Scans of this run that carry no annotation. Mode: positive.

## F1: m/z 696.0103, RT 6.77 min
strong (>30%): 81.0259 117.0860 166.1268 173.1500 175.1302 185.1331 186.1217 247.8269 409.2674 438.2859 467.3157 695.9999
medium (5-30%): 87.0400 115.0751 115.1084 177.1168 214.1546 233.1738 243.1661 302.2040 313.2012 466.3121 467.8123 476.3239 496.3312 505.3285 583.3902 621.4266 693.4729 693.5657

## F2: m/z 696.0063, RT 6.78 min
strong (>30%): 173.1539 214.1541 696.0114
medium (5-30%): 87.0392 99.0753 115.1076 117.0886 174.1551 186.1221 215.1453 231.1930 233.1710 243.1752 244.1657 247.8284 248.1585 267.1745 272.1932 289.2336 313.1980 330.2405 359.2602 380.2538 390.2562 409.2623 438.2895 438.7893 467.3103 505.3358 525.3535 679.4592 687.9893

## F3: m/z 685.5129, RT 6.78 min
strong (>30%): 81.0261 108.0802 115.1081 117.0863 173.1517 175.1296 185.1322 214.1554 231.1943 233.1724 243.1769 272.1966
medium (5-30%): 101.0938 115.0721 137.1017 157.1195 173.1193 215.1620 232.1953 255.1540 272.6964 289.2346 290.2435 291.2185 301.2193 311.2227 341.2669 349.2588 369.2673 371.2409 429.2849 445.2993 485.3425 543.3849 683.4651 683.9586

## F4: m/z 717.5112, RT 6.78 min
strong (>30%): 115.1073 117.0866 173.1517 243.1787 713.5597 714.5575 715.5563
medium (5-30%): 99.0730 175.1339 176.1333 185.1318 214.1537 230.0755 233.1260 248.1588 272.2011 273.1787 281.8246 301.2137 309.2324 351.2346 429.2902 448.3102 495.2606 549.2559 603.4102 631.4852 660.5068 663.4573 677.3924 687.4824 688.5043 715.6122

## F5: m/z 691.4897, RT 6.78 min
strong (>30%): 81.0248 108.0809 115.1062 117.0865 137.1036 173.1522 175.1321 185.1324 214.1538 215.1514 233.1730 243.1746 272.1967
medium (5-30%): 99.0752 116.1096 157.1024 157.1195 166.1241 174.1547 195.1452 204.1503 206.1366 224.1667 227.1990 231.1945 244.1623 253.8458 273.1981 279.1942 291.2230 311.2153 330.2379 487.3201 506.3455 679.4558 689.5099

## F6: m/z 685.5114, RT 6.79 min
strong (>30%): 81.0260 108.0819 115.1076 117.0865 173.1511 175.1302 185.1320 214.1537 231.1957 233.1725 243.1753 272.1963
medium (5-30%): 87.0409 99.0740 101.0916 115.0716 137.1044 157.1200 166.1266 174.1531 204.1514 272.6968 289.2341 291.2138 301.2206 301.7197 349.2572 367.2683 427.3045 429.2793 483.3571 487.3242 543.3806 545.3617 601.4355 683.4720

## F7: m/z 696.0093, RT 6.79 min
strong (>30%): 117.0884 185.1353 214.1543 409.2699 696.0063
medium (5-30%): 81.0259 108.0810 115.0735 115.1088 157.1171 166.1193 173.1506 186.1236 195.8024 215.1443 224.1695 231.1931 243.1755 244.1618 267.1741 272.1971 289.2353 301.7256 363.9193 380.2379 380.7582 438.3005 467.3028 487.3222 496.3320 575.4282 679.4514 693.5257

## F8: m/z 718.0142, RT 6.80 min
strong (>30%): 115.1074 173.1529 714.5584 715.5707
medium (5-30%): 81.0247 101.0924 117.0858 173.1143 185.1314 217.0138 231.1912 243.1696 244.1663 251.1805 256.2345 267.1786 270.2238 272.1910 272.6971 283.2629 289.2487 302.2137 359.2617 365.1364 379.2145 389.2505 439.2141 467.3278 551.3214 607.3918 663.4461 664.4559 690.9608 713.5459 715.4982 716.4744

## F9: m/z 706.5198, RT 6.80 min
strong (>30%): 365.1343
medium (5-30%): 87.0389 99.0775 117.0895 173.1516 174.1378 175.1351 218.1045 227.1948 228.8220 231.2036 233.1760 253.2152 273.1870 283.2603 291.2131 292.7202 328.1699 349.2586 366.1362 367.2492 407.2964 438.2919 561.4119 655.3541 702.4650 702.9893 703.5132 704.4982 704.9661

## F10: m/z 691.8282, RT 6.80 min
strong (>30%): 81.0256 99.0775 108.0800 115.1076 117.0870 166.1263 173.1516 175.1301 195.1456 214.1537 227.1989 231.1995 233.1739 243.1752 273.1869 505.3332
medium (5-30%): 137.1030 185.1350 186.1185 195.8022 215.1511 224.1697 228.2018 234.1735 253.8301 264.1821 272.2004 272.6958 289.2262 291.2132 369.2548 372.2419 389.2634 456.8171 543.3855 679.4687

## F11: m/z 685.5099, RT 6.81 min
strong (>30%): 81.0258 115.1070 117.0870 173.1507 175.1305 185.1337 214.1536 233.1749 243.1751 272.1959
medium (5-30%): 87.0389 99.0743 101.0925 108.0824 115.0724 118.0914 137.1042 157.1248 159.1363 166.1232 174.1552 195.1438 204.1523 215.1602 231.1946 272.6981 289.2360 291.2213 301.2164 301.7187 330.2420 349.2613 371.2422 388.2775 407.2982 429.2818

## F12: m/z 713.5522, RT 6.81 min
strong (>30%): 713.5557
medium (5-30%): 87.0389 101.0924 115.0714 115.1135 117.0862 173.1514 175.1290 186.1222 214.1536 233.1735 365.1310 497.2902 710.4649 710.8003 711.1073 711.5645
weak (<5%): 81.0657 102.0960 127.0698 157.0995 215.1791 231.1951 237.1110 241.1211 243.1812 301.2247 322.7274 331.2313 360.2509 401.2192 415.8442 679.4396 710.5477 711.4382 711.4810

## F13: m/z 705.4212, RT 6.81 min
strong (>30%): 365.1361 705.4180
medium (5-30%): 115.1079 117.0867 157.1207 173.1547 175.1304 195.1480 227.1987 228.2013 233.1732 234.1792 247.8339 283.2584 291.8407 357.2041 366.1407 467.3026 679.4333
weak (<5%): 99.0816 115.0696 173.1861 181.9979 271.1535 271.8321 305.0870 389.2465 407.3144 409.2878 439.9001 496.3317 525.3470 623.0913

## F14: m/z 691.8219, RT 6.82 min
strong (>30%): 81.0239 87.0382 108.0808 115.1079 117.0899 137.1034 157.1205 166.1270 173.1510 175.1301 185.1322 186.1212 214.1524 215.1453 227.1996 231.1945 233.1716 244.1661 272.1951 273.1860 279.1928 447.2973 505.3390
medium (5-30%): 99.0761 115.0725 173.1136 174.1562 195.8021 204.1485 224.1647 234.8311 235.1660 243.1736 389.2505 429.2775 487.3305

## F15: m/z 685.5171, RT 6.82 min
strong (>30%): 81.0258 108.0821 115.1068 117.0861 173.1520 175.1299 185.1337 214.1566 231.1957 233.1735 243.1764
medium (5-30%): 87.0363 99.0778 101.0886 115.0709 118.0891 137.1023 157.1205 166.1252 174.1568 176.1335 195.1478 234.1764 272.2043 272.6986 289.2342 369.2387 369.2605 371.2386 387.2876 425.3142 429.2784 445.3185 541.3978 561.4066 683.4795

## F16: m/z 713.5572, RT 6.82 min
strong (>30%): 713.5532
medium (5-30%): 115.1064 117.0869 215.1505 505.3369
weak (<5%): 95.0779 115.0622 137.0974 164.0487 173.1512 182.1116 219.2044 283.2664 309.2386 315.2599 320.1842 343.2460 365.2750 368.1454 370.1507 371.2365 399.2595 523.1133 563.3706 621.4216 679.4456 709.5720 710.4760 710.5563 711.4302 711.4792 711.5416 711.5746 711.6105

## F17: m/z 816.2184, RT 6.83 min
strong (>30%): 355.0676
medium (5-30%): 81.0266 117.0872 133.0826 186.1212 225.0399 239.0945 241.0962 253.2113 281.0496 291.2177 299.0601 300.0605 309.2839 313.1101 337.0986 344.8910 344.9717 351.2288 355.1108 356.0654 357.0572 357.0715 359.0392 370.2494 415.0365 417.0288 429.0864 438.2883 503.1044 554.3738 577.1321 812.6213 813.5898 813.6357 814.6389

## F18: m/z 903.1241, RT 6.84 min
strong (>30%): 901.6174 903.1218
medium (5-30%): 115.0682 621.4293 899.6486 900.1475 900.6455
weak (<5%): 99.0757 153.0816 206.1423 214.1436 298.8855 345.2010 349.7048 382.1836 389.2519 486.2610 507.3280 555.0864 563.3687 623.0160 627.9041 656.2537 761.1645 795.5244 795.9955 827.8144 853.5947 854.5775 865.2865 898.2907 898.9078 899.9642 901.1464 901.1790 901.4914

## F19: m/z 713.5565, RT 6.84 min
strong (>30%): 713.5507
medium (5-30%): 108.0836 115.1060 117.0837 137.1052 215.1458 319.1791 447.3026 621.4221 679.4665 711.4589 711.5031 711.5501
weak (<5%): 115.0695 133.0797 157.1049 157.1177 166.1252 173.1483 175.1236 185.1150 186.1285 224.1786 240.8327 325.2632 337.1040 366.1304 366.2817 371.2777 377.4059 389.7788 457.2870 652.3875 653.4273 679.5173 710.5884

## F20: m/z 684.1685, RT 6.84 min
strong (>30%): 115.1097 117.0862 166.1265 173.1515 175.1318 214.1535 233.1757 681.5597
medium (5-30%): 81.0269 87.0391 99.0766 101.0907 108.0812 115.0715 137.1034 157.1210 171.1343 173.1120 176.1322 185.1292 195.1467 204.1535 231.1957 243.1807 272.1954 291.2191 337.1092 338.1108 347.2749 365.1349 366.1404 367.1405 487.3262 680.5438 681.4324 682.5376

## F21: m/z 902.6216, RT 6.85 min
strong (>30%): 902.6245
medium (5-30%): 899.1372 899.6341 900.1448 900.6432
weak (<5%): 101.0905 115.0708 117.0708 137.1045 175.1303 214.1330 215.1442 224.1679 272.1780 273.1893 316.7085 322.7371 331.1917 360.2541 389.2535 397.2758 447.3000 475.2852 529.3139 547.4730 620.8805 634.9413 643.1921 703.3499 793.5403 794.5342 809.4052 840.5435 891.1440 899.5692 900.9528

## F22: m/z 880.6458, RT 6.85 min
strong (>30%): 87.0394 108.0817 117.0874 175.1317 233.1720 291.2146
medium (5-30%): 99.0771 115.0688 137.1007 146.1075 157.1217 166.1203 167.1214 174.1177 195.1445 200.1220 204.1530 215.1405 215.1698 217.1028 217.1318 229.1392 244.1614 262.1942 291.7132 292.2207 309.2268 310.2278 320.7256 349.2602 359.2459 407.2991 425.3158 503.8813 533.3363 541.4139

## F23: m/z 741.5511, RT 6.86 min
strong (>30%): 117.0875 175.1291 741.5454
medium (5-30%): 77.0533 99.0753 101.0903 108.0817 115.0699 125.0918 137.1053 166.1258 173.1522 233.1705 234.1696 241.2078 291.2153 291.7176 295.2283 308.1873 349.2614 350.2771 407.3083 423.2554 433.3035 438.7741 542.4445 569.3185 661.4951 739.5233 739.5841
weak (<5%): 81.0675 118.0898 293.1988 350.9767 640.5408 737.5893

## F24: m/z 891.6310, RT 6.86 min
strong (>30%): 117.0875 157.1193 175.1305 186.1201 214.1334 233.1711 244.1653 273.1885 331.2324 447.2990 737.5046 887.6002 888.1072 888.6044 889.0950
medium (5-30%): 99.0756 206.1366 215.1399 215.1631 235.1602 264.1745 292.2161 302.7083 328.7503 503.3152 505.3322 506.3417 561.3695 563.3741 577.4797 621.4221 677.4465 679.4566 795.5361 853.5873 889.6539

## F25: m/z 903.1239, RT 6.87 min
strong (>30%): 903.1223
medium (5-30%): 899.6462 900.1425 901.6161
weak (<5%): 99.0752 175.0957 186.1214 193.1447 206.1352 244.1648 273.1806 277.1960 300.2323 302.2086 389.2481 390.2560 447.2897 505.3387 563.3782 566.9985 571.0981 621.4178 679.4567 680.4764 692.4293 737.5040 771.2161 862.9497 863.1044 891.1727 895.3365 895.6653 900.6504 900.7623 901.1409 901.2338

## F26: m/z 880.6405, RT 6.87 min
strong (>30%): 117.0865 175.1296 217.1083 233.1746 262.1951 291.2176
medium (5-30%): 87.0434 99.0750 101.0930 108.0805 115.0708 137.1023 138.1075 159.1361 166.1231 176.1368 200.1194 204.1543 206.1395 234.1786 251.1800 273.1895 309.2240 349.2644 357.1974 390.2773 407.3013 425.3123 465.3451 475.2852 483.3552 599.4192 737.5065 746.8940 765.5035 880.6407

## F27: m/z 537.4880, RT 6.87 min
strong (>30%): 299.3041 489.8056
medium (5-30%): 137.1283 147.1148 158.9882 169.0829 207.0075 221.0414 239.2203 250.2503 252.8791 262.2536 263.2536 264.2362 264.2644 265.2301 282.2755 282.3037 318.7923 336.8578 362.2465 363.7817 379.2158 381.8078 382.8011 397.9839 399.8085 426.7961 471.7908 490.8133 491.8167 500.4801 507.8239 518.4762 523.3113 534.4615

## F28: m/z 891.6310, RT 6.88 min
strong (>30%): 115.0713 117.0872 157.1003 157.1189 175.1312 186.1223 215.1447 233.1733 244.1642 273.1864 302.7101 331.2249 563.3835 679.4557 887.5975 888.0981 888.5973
medium (5-30%): 81.0252 99.0744 101.0909 206.1407 214.1339 291.2166 301.2007 302.2130 303.2098 331.7267 349.2654 360.2532 389.2496 505.3364 619.4045 737.5016 793.5269 795.5410 853.5782

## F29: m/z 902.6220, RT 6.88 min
strong (>30%): 902.6214
medium (5-30%): 900.1413 900.6403
weak (<5%): 75.0380 87.0387 99.0778 102.0633 173.1157 186.1228 215.1417 216.1417 216.1657 233.1781 245.1737 251.1756 302.2074 309.2646 331.2205 389.2431 390.2490 447.3142 479.2534 505.3355 506.3382 563.3711 678.4490 679.4688 735.4680 853.5838 891.6509 898.5458 899.6354 899.7232 899.9713 901.0153

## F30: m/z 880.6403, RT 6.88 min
strong (>30%): 99.0758 108.0819 115.0704 117.0857 157.1191 166.1252 175.1297 195.1474 233.1738 262.1992 291.2180
medium (5-30%): 87.0403 101.0905 118.0926 159.1309 176.1322 200.1214 204.1539 217.1036 224.1697 263.1971 271.1990 291.7183 320.2412 329.2407 349.2598 367.2692 407.3015 426.3146 434.2983 465.3481 483.3578 599.4398 657.4744 877.5048 877.5537

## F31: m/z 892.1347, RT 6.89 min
strong (>30%): 101.0917 115.0720 117.0871 157.1193 175.1312 186.1207 214.1364 215.1435 233.1738 244.1656 302.2087 331.2269 389.2645 418.2936 447.2960 505.3449 563.3749 621.4179 679.4566 737.5012 795.5480 888.1031 888.6138
medium (5-30%): 99.0755 206.1379 235.1597 272.1769 273.1894 291.2156 302.7110 360.2509 677.4457 680.4642 853.5890 889.1093 889.6054

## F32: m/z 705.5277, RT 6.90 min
strong (>30%): 117.0880 365.1350
medium (5-30%): 99.0749 101.0934 115.1080 156.0934 157.1161 166.1215 173.1508 174.1559 175.1295 176.1341 189.8117 193.7754 224.1732 227.1978 231.1922 233.1737 253.2189 261.1251 262.1307 271.8254 291.2249 303.2520 310.8609 337.0808 348.7166 349.2525 366.1423 367.1348 379.2191 411.3646 563.3775 661.7339 703.5200 705.5328

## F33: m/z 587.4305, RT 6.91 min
strong (>30%): 108.0809 117.0880 166.1254 175.1306 233.1730
medium (5-30%): 87.0337 99.0739 113.1370 115.0696 118.0791 119.9502 137.1009 139.1094 139.1426 151.1154 157.1214 195.1437 209.1111 217.1129 224.1633 232.1636 262.1927 273.1823 289.1931 291.2176 364.9607 367.2682 409.3032 411.3663 425.3296 455.9774 476.0112 541.3753 558.0181 585.4522 585.8622

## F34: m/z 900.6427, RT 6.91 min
strong (>30%): 186.1232 244.1664 621.4174 679.4549 680.4548 737.5026 900.6496
medium (5-30%): 81.0261 87.0417 115.0727 117.0857 157.0990 157.1187 175.1300 177.1164 211.1793 215.1390 267.2286 269.2529 273.2150 291.2152 328.7451 331.2245 337.1148 389.2559 505.3412 564.6462 735.4944 795.5287 795.5487 796.5721 853.5895 897.6763 898.6136

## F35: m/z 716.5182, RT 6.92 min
strong (>30%): 117.0877 173.1524 185.1320 214.1563 231.1916 243.1755 272.2011 713.5580
medium (5-30%): 81.0249 115.1079 121.0972 157.1198 174.1544 176.1331 233.1740 247.8337 251.1922 267.1767 272.6975 273.1888 283.2621 285.8540 289.2343 301.2168 330.7428 347.2862 359.2604 372.2444 430.2780 486.3439 543.3907 663.4576 695.5587 712.9933 713.4832 714.5594

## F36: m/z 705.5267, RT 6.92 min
strong (>30%): 115.1066 117.0870 173.1529 365.1350
medium (5-30%): 83.0796 99.0742 115.0744 137.1048 157.1216 166.1259 175.1291 186.1191 217.1829 231.1962 232.7988 233.1732 251.8105 252.1500 283.2652 349.2507 366.1450 554.3765 621.4211 642.3380 703.4728 703.5218
weak (<5%): 101.0880 213.1231 227.2010 271.1743 281.2493 337.1086 466.3405 573.2650 645.6108 655.3654

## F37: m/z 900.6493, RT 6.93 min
strong (>30%): 186.1218 505.3394 621.4165 737.4888 853.5786 900.6457
medium (5-30%): 86.1012 115.0693 117.0866 175.1300 215.1451 233.1747 302.7075 331.2317 359.2442 360.2465 378.3593 447.3031 448.2913 561.3457 563.3756 679.4316 680.4624 735.4910 738.4985 795.5467 796.5550 891.6350 897.6706 898.6027 898.6632

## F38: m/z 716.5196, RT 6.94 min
strong (>30%): 81.0252 115.1080 117.0877 173.1513 175.1298 185.1318 214.1538 243.1745 272.1932
medium (5-30%): 99.0752 101.0892 116.1113 157.1247 174.1482 215.1597 231.1950 232.1981 233.1727 255.1566 272.7024 273.1915 289.2428 291.2137 301.2153 301.7180 307.2477 330.2382 347.2763 357.7843 407.2973 429.2758 487.3203 546.3770 713.5455 714.5078 714.5498

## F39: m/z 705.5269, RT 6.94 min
strong (>30%): 115.1060 117.0856 173.1502 175.1305 233.1736 365.1358
medium (5-30%): 87.0376 101.0894 108.0814 115.0721 116.1086 135.0984 155.0747 174.1509 213.1182 231.1934 233.1223 251.1888 291.2203 349.2617 366.1499 475.3061 691.3614
weak (<5%): 118.0885 159.1389 227.1965 247.1911 259.0751 263.0487 411.2299 514.3667 524.3900 639.4545 702.4960 703.5058 705.5248

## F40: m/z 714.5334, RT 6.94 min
strong (>30%): 115.1059 117.0877 173.1512 185.1331 214.1533 231.1920 243.1741 272.7008
medium (5-30%): 81.0245 101.0928 115.0705 116.1152 157.1184 174.1554 175.1305 176.1378 203.0910 232.1998 233.1812 234.1692 255.1675 272.1946 289.2390 299.2358 301.2166 347.2800 366.1413 371.2319 429.2800 543.3892 545.3737 675.4504 711.4357 711.5424 712.4868 712.9887

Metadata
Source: Homo sapiens
Acquired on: maXis
Sample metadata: clinical group: healthy; material: skin
Dataset: DrugMetabolism
MassIVE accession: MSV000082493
